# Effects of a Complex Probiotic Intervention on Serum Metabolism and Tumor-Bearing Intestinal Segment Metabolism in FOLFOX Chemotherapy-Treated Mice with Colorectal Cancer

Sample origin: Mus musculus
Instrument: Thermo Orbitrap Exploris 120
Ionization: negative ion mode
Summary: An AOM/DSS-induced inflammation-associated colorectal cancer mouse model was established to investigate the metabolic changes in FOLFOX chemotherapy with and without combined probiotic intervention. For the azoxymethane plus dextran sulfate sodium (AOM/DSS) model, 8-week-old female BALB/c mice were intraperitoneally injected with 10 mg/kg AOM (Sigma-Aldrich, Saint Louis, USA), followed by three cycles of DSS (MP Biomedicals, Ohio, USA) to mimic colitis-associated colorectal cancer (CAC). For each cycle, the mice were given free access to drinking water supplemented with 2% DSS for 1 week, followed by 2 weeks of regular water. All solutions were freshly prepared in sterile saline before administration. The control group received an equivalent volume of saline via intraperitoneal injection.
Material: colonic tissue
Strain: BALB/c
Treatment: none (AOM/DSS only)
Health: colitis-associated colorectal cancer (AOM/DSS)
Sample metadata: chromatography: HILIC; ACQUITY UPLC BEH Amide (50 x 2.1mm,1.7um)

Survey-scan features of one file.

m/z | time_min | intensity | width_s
157.994 | 0.95 | 1.1e5 | 22
481.279 | 0.95 | 8.8e4 | 11
352.988 | 0.95 | 6.9e4 | 8
143.991 | 0.96 | 7.9e5 | 18
100.004 | 0.96 | 7.1e5 | 15
159.965 | 0.96 | 3.3e5 | 14
181.011 | 0.96 | 1.9e5 | 16
97.029 | 0.96 | 1.5e5 | 12
171.040 | 0.96 | 1.4e5 | 13
281.088 | 0.96 | 1.3e5 | 4
323.072 | 0.96 | 1.3e5 | 16
105.019 | 0.96 | 1.2e5 | 13
114.934 | 0.96 | 1.1e5 | 26
381.263 | 0.96 | 1.0e5 | 7
335.038 | 0.96 | 9.6e4 | 10
560.861 | 0.96 | 7.7e4 | 12
337.014 | 0.96 | 7.5e4 | 11
201.905 | 0.96 | 7.1e4 | 10
118.926 | 0.96 | 7.0e4 | 12
312.020 | 0.96 | 6.9e4 | 9
148.970 | 0.96 | 6.8e4 | 11
144.030 | 0.97 | 6.1e5 | 14
297.073 | 0.97 | 5.8e5 | 25
240.035 | 0.97 | 5.5e5 | 15
173.118 | 0.97 | 3.2e5 | 6
368.082 | 0.97 | 2.5e5 | 12
199.022 | 0.97 | 2.5e5 | 22
171.102 | 0.97 | 2.1e5 | 7
324.073 | 0.97 | 1.9e5 | 8
223.020 | 0.97 | 1.8e5 | 14
237.061 | 0.97 | 1.5e5 | 13
351.055 | 0.97 | 1.5e5 | 11
222.952 | 0.97 | 1.1e5 | 11
257.986 | 0.97 | 1.1e5 | 14
293.062 | 0.97 | 9.6e4 | 20
95.976 | 0.97 | 8.5e4 | 22
214.996 | 0.97 | 8.5e4 | 16
286.973 | 0.97 | 7.1e4 | 13
96.009 | 0.97 | 6.8e4 | 15
238.994 | 0.97 | 6.7e4 | 6
